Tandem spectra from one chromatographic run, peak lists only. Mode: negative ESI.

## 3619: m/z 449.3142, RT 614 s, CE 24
mz,intensity
53.798,700
55.866,581
57.371,546
61.987,696
62.694,654
65.322,645
82.872,760
84.751,664
92.075,999
106.775,694
116.785,682
286.473,810

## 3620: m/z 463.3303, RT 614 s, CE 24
mz,intensity
59.013,999
61.987,348
92.073,101
130.098,65
135.162,69
168.996,74
183.104,72
461.336,132

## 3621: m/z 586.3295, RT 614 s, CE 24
mz,intensity
59.039,47
61.987,999
92.073,118
130.979,64
166.816,55
224.077,69
255.234,130

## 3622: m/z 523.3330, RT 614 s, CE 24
mz,intensity
61.987,879
83.946,228
155.935,208
391.235,999

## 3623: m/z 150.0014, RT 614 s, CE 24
mz,intensity
53.976,91
61.987,293
63.991,257
64.971,87
65.013,627
65.997,418
83.024,351
91.930,193
92.024,352
107.060,119
108.899,149
109.003,145
118.899,260
136.015,137
150.001,999

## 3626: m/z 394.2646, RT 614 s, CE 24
mz,intensity
52.004,77
53.953,76
59.013,999
61.987,469
66.065,75
132.829,94
160.205,127
175.153,99
271.191,98
311.170,460
312.174,117
313.161,100
325.185,421
326.190,100

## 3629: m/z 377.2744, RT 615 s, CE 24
mz,intensity
57.067,531
61.987,999
92.074,838
102.112,598
146.966,716

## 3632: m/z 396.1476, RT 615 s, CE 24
mz,intensity
61.987,330
70.914,76
71.072,71
92.075,165
156.991,80
177.929,88
311.169,999
312.174,238
339.203,172
396.145,107

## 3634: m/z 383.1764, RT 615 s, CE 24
mz,intensity
59.013,577
61.071,56
61.987,81
81.033,67
83.049,999
297.153,222
323.154,177
325.184,119
376.738,74

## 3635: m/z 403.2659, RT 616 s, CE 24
mz,intensity
51.975,110
61.987,310
72.939,149
269.032,240
270.037,175
403.265,999

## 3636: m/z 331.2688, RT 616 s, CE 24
mz,intensity
112.985,183
128.003,158
213.826,158
331.268,999

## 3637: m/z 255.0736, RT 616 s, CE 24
mz,intensity
253.218,999

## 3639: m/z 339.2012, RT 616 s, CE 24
mz,intensity
61.987,29
92.072,11
92.077,15
252.897,10
255.234,24
265.326,13
339.201,999

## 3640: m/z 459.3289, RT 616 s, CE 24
mz,intensity
51.037,53
61.987,30
92.074,33
125.019,34
251.726,31
303.248,31
311.048,31
384.384,31
459.328,999

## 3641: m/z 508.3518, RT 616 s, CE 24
mz,intensity
59.013,467
61.987,999
69.077,63
92.074,117
180.954,87
313.334,76
339.200,81
351.199,84
459.704,93

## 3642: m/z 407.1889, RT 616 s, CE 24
mz,intensity
61.987,306
129.167,220
157.972,214
310.689,237
325.186,964
339.201,999
340.207,309
341.784,269
369.452,231
383.044,222

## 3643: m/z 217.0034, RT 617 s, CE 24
mz,intensity
59.012,528
61.987,676
92.073,179
109.897,67
115.920,84
125.891,99
158.975,105
170.887,268
171.885,999
174.992,264
215.010,298
217.003,233

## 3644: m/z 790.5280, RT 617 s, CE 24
mz,intensity
61.987,222
92.075,510
133.823,182
255.234,999
730.504,466
736.203,202
749.743,205

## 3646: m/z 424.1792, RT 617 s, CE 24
mz,intensity
61.987,308
92.075,229
110.860,122
117.056,135
186.869,145
339.201,999
340.206,232
345.129,179

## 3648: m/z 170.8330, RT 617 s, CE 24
mz,intensity
59.012,157
61.987,325
83.024,90
125.096,141
125.892,372
127.112,315
131.067,80
134.865,141
150.950,84
153.091,111
168.835,268
168.989,121
169.086,138
170.833,999

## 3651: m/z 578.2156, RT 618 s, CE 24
mz,intensity
53.964,126
58.976,129
61.987,999
92.072,332
92.078,258
523.808,167

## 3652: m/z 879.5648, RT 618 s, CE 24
mz,intensity
75.099,165
78.020,159
92.071,347
92.077,343
150.096,168
151.952,166
241.012,342
297.242,251
579.250,233
728.725,208
879.563,999

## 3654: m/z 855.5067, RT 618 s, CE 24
mz,intensity
60.978,525
74.101,487
92.073,609
97.075,485
241.011,620
251.306,679
265.852,614
401.838,568
638.160,693
801.993,587
855.497,999

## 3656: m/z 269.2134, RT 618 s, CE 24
mz,intensity
59.013,739
143.931,93
238.870,109
267.233,158
269.213,999

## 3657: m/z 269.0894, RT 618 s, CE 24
mz,intensity
59.013,999
59.015,180
72.003,163
92.074,242
120.842,209
132.940,187
134.003,196
166.105,220
267.233,543

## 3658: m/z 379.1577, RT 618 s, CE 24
mz,intensity
61.987,141
75.880,76
220.914,93
240.291,87
283.266,999
284.269,178
297.154,233
311.169,735
312.175,131
318.209,94

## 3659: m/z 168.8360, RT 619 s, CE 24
mz,intensity
59.012,185
61.987,460
83.024,745
90.922,106
132.867,88
164.854,90
168.836,999

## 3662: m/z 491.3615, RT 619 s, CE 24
mz,intensity
61.987,663
63.054,531
90.995,661
92.073,760
97.874,712
116.927,687
124.020,664
175.816,680
218.274,621
310.181,999

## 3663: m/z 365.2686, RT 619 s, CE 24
mz,intensity
59.013,128
283.234,29
283.265,999
284.268,203
297.153,33
365.268,190

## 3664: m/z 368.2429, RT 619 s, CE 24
mz,intensity
61.987,999
92.076,20
283.265,138
284.269,132
311.170,44
368.242,65

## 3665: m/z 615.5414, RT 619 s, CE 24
mz,intensity
61.987,45
283.234,28
283.265,999
284.268,175
368.237,24

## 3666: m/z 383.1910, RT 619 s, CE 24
mz,intensity
59.012,514
61.987,285
70.998,36
83.049,205
92.074,101
99.924,176
116.927,446
117.928,50
283.265,317
284.269,90
297.155,104
298.156,48
323.154,117
325.185,93
371.195,46
383.190,999

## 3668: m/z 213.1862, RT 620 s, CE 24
mz,intensity
61.987,138
87.039,37
92.072,50
92.076,60
98.967,39
167.872,102
168.989,64
180.033,113
180.859,59
197.992,77
211.063,43
213.186,999

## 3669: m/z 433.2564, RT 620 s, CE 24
mz,intensity
59.012,443
61.987,170
92.073,379
116.154,125
127.000,689
198.908,127
250.936,125
283.265,999
312.171,159
351.254,721
352.254,150
365.268,319

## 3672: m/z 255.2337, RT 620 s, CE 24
mz,intensity
253.217,14
255.233,999

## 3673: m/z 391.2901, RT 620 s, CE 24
mz,intensity
59.013,999
60.016,24
83.024,47

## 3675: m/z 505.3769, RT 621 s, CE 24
mz,intensity
59.013,999
92.074,72
116.927,52
293.694,29
368.449,33
369.863,31
445.355,54
459.329,74

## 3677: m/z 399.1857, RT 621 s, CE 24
mz,intensity
92.073,237
92.926,85
102.096,83
115.920,155
125.060,71
283.267,112
367.196,272
399.186,999

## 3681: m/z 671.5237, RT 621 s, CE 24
mz,intensity
61.987,112
80.945,98
283.265,999
284.268,162
317.152,111
365.268,838
407.317,112
468.031,128
589.522,597
590.519,159

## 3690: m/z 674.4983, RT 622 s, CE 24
mz,intensity
61.987,999
64.051,246
92.072,528
154.114,254
368.243,936
473.854,318
657.729,369
661.155,382

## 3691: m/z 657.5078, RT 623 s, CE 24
mz,intensity
61.987,999
92.073,440
232.216,146
272.009,131
283.265,494
295.835,168
351.252,459
404.274,162

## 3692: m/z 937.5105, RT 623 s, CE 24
mz,intensity
226.203,607
389.000,609
827.909,680
855.511,999

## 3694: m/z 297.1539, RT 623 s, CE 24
mz,intensity
297.119,23
297.154,999
297.188,21
297.204,17
297.244,74
297.279,35

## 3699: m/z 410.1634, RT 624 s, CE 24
mz,intensity
53.977,79
58.921,97
61.987,135
325.185,999
326.188,260
335.935,103

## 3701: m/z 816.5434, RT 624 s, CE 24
mz,intensity
61.987,290
92.076,999
122.907,265
144.161,297
222.007,275
281.250,964
316.900,296
325.193,342
370.354,328
615.434,318
646.653,321
663.052,336
786.851,373

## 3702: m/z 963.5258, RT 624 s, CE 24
mz,intensity
79.992,275
92.074,379
111.078,233
113.155,199
241.012,379
281.248,230
417.247,288
881.517,999
882.518,566
958.773,317

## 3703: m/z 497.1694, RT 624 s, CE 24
mz,intensity
52.608,122
52.637,122
53.140,139
53.204,119
55.651,136
57.167,161
61.987,258
93.540,181
126.341,162
171.982,186
180.768,174
497.170,999

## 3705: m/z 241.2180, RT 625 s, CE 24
mz,intensity
59.012,57
61.987,115
117.905,26
147.039,29
165.991,31
175.071,36
239.201,50
241.217,999

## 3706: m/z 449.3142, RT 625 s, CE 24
mz,intensity
61.987,999
67.915,223
92.072,533
98.966,241
139.085,242
143.992,214
149.935,240
283.265,302
292.190,274
354.354,240

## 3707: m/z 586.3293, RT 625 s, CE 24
mz,intensity
61.987,999
92.072,90
92.077,88
110.060,40
112.947,42
255.233,49
332.971,47
452.914,44
525.911,51

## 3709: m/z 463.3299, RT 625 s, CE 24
mz,intensity
59.013,999
61.987,487
195.103,59
200.220,61
461.339,119

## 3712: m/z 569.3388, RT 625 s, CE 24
mz,intensity
61.987,217
67.941,171
92.074,448
160.084,199
247.010,181
391.235,999
523.330,363

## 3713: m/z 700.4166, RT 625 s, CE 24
mz,intensity
61.987,999
68.019,91
92.075,336
104.876,89
113.995,95
127.158,86
255.235,203
348.186,103
366.075,96
410.044,101

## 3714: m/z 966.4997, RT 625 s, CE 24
mz,intensity
76.105,355
132.154,344
147.808,341
225.823,380
365.331,381
881.519,999
881.829,409
882.531,722
883.500,395

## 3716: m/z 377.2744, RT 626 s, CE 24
mz,intensity
61.987,338
63.891,326
92.075,400
103.021,317
309.280,999

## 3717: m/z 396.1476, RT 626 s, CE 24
mz,intensity
61.987,712
92.074,125
116.887,119
207.195,144
311.169,999
312.173,332
339.200,251
356.215,135

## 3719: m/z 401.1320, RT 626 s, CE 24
mz,intensity
50.905,158
92.075,275
136.827,163
170.117,155
219.081,162
269.035,999

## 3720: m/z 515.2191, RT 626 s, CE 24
mz,intensity
61.987,446
92.076,391
103.855,231
228.126,229
249.940,234
345.426,284
383.122,999
453.710,241

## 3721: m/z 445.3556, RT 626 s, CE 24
mz,intensity
59.013,999
69.993,90
92.075,306
146.965,116
216.020,132
235.193,106
283.266,204
394.806,132
399.207,215
402.217,215
445.358,237

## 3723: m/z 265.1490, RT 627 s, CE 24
mz,intensity
61.987,202
88.970,106
92.071,164
92.077,291
102.988,119
143.064,114
147.080,116
180.034,145
265.148,999

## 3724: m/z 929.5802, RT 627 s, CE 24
mz,intensity
72.928,250
92.075,485
139.102,226
267.749,216
273.226,261
347.260,264
356.049,263
627.433,282
634.170,242
795.787,282
929.573,999

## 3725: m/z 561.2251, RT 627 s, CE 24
mz,intensity
61.987,362
66.920,402
146.964,394
196.135,411
219.065,426
222.935,439
339.657,458
383.122,999

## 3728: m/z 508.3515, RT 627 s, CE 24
mz,intensity
59.013,535
61.987,999
92.072,156
92.077,169
124.850,73
426.076,85
441.339,194
455.714,84
460.334,230
461.328,94
477.161,110

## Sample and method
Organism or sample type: Homo sapiens
Mass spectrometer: Thermo Q Exactive Orbitrap
Study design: Untargeted lipidomics of three human cell types (THP1, K562 and mobilized peripheral blood CD34+ cells) at baseline, focusing on phospholipids relevant to endosomal antiviral immunity. The design compares cell types, each with three replicates, in both ionisation polarities.
Preparation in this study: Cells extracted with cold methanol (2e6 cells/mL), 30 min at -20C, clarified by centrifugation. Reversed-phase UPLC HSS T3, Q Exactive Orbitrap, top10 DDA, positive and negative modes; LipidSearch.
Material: cultured cells
Genotype: IFITM3 overexpression
Strain: THP1
This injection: chromatography: Reversed phase; ACQUITY UPLC HSS T3 (150 x 2.1mm,1.8um)
Title: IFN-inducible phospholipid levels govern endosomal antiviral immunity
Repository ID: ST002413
